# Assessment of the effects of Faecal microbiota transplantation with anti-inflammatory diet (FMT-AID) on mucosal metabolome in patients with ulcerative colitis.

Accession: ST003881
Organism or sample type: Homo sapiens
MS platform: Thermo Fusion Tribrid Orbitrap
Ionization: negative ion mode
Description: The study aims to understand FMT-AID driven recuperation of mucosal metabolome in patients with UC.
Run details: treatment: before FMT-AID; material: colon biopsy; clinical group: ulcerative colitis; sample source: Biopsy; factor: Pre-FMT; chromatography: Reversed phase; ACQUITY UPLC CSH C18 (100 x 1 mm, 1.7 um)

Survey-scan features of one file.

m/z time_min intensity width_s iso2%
653.406 11.18 8.0e4 7 -
368.281 11.18 7.4e4 9 -
173.538 11.18 7.0e4 20 -
513.322 11.18 6.0e4 9 -
552.204 11.18 5.1e4 7 -
581.255 11.18 3.5e4 14 -
334.260 11.18 2.2e4 96 -
285.126 11.18 1.5e4 114 -
313.275 11.18 1.1e4 7 -
467.375 11.18 1.0e4 14 -
549.320 11.18 8.4e3 37 -
381.174 11.21 1.1e5 12 -
468.182 11.21 7.0e4 14 -
646.427 11.21 1.9e4 9 -
355.264 11.21 1.7e4 11 -
593.479 11.21 1.6e4 44 -
426.172 11.21 1.6e4 12 -
474.286 11.21 1.5e4 78 -
410.177 11.21 1.4e4 14 -
411.207 11.21 1.2e4 7 -
523.304 11.21 1.1e4 27 -
507.370 11.21 1.0e4 27 -
328.257 11.21 8.0e3 7 -
353.270 11.21 7.6e3 9 -
691.399 11.24 6.1e4 7 -
90.994 11.24 3.2e4 20 -
429.180 11.24 3.0e4 14 -
321.244 11.24 2.3e4 7 -
431.175 11.24 1.2e4 9 -
232.932 11.24 1.1e4 73 -
146.939 11.24 1.0e4 12 -
371.244 11.24 9.1e3 16 -
200.093 11.24 8.2e3 32 -
297.163 11.24 7.6e3 7 -
518.362 11.27 5.8e4 14 -
325.197 11.27 1.6e4 73 -
731.405 11.30 9.9e4 9 29
556.318 11.30 7.9e4 9 -
741.434 11.30 3.5e4 7 -
652.293 11.30 3.5e4 9 -
506.325 11.30 3.2e4 9 -
448.283 11.30 3.1e4 11 -
758.424 11.30 2.9e4 7 -
558.314 11.30 2.5e4 7 -
638.277 11.30 2.0e4 9 -
342.265 11.30 1.7e4 11 -
465.359 11.30 8.4e3 12 -
999.644 11.33 5.0e4 9 -
478.405 11.33 4.8e4 9 -
566.320 11.33 2.9e4 9 -
437.327 11.33 1.9e4 11 -
351.254 11.33 1.5e4 7 -
477.298 11.33 9.1e3 30 -
578.219 11.36 8.0e4 11 -
957.596 11.36 6.6e4 7 -
361.215 11.36 5.5e4 9 -
119.573 11.36 2.2e4 7 -
363.212 11.36 1.7e4 7 -
119.575 11.36 1.1e4 7 -
114.056 11.36 8.3e3 11 -
608.252 11.39 3.7e4 11 -
375.291 11.39 3.1e4 9 -
431.190 11.39 3.0e4 14 -
518.198 11.39 2.5e4 9 -
614.269 11.39 2.4e4 9 -
514.278 11.39 2.3e4 80 -
804.486 11.39 1.1e4 7 -
492.310 11.39 1.1e4 7 -
496.268 11.42 2.5e4 137 -
479.195 11.42 2.2e4 11 -
534.357 11.42 1.3e4 12 -
199.098 11.42 8.6e3 12 -
193.992 11.42 7.7e3 12 -
153.019 11.42 7.2e3 18 -
344.281 11.45 6.4e4 7 -
788.546 11.45 5.1e4 87 -
434.304 11.45 2.3e4 7 -
351.291 11.45 1.9e4 7 -
130.928 11.45 1.9e4 64 -
125.035 11.45 9.0e3 14 -
436.264 11.48 8.1e4 5 -
436.258 11.48 3.4e4 7 -
436.298 11.48 3.0e4 12 -
414.136 11.48 1.5e4 7 -
486.299 11.51 7.6e4 12 -
566.241 11.51 6.0e4 11 -
313.239 11.51 3.2e4 12 -
109.071 11.51 2.5e4 9 -
327.291 11.51 2.1e4 11 -
762.475 11.51 1.8e4 7 -
400.343 11.51 1.8e4 7 -
390.315 11.51 1.4e4 7 -
109.072 11.51 1.2e4 7 -
146.923 11.54 5.8e4 16 -
409.273 11.54 4.9e4 12 -
572.258 11.54 3.1e4 12 -
634.229 11.54 1.7e4 14 -
173.539 11.57 5.4e4 7 -
436.180 11.57 2.5e4 14 -
534.281 11.57 2.0e4 9 -
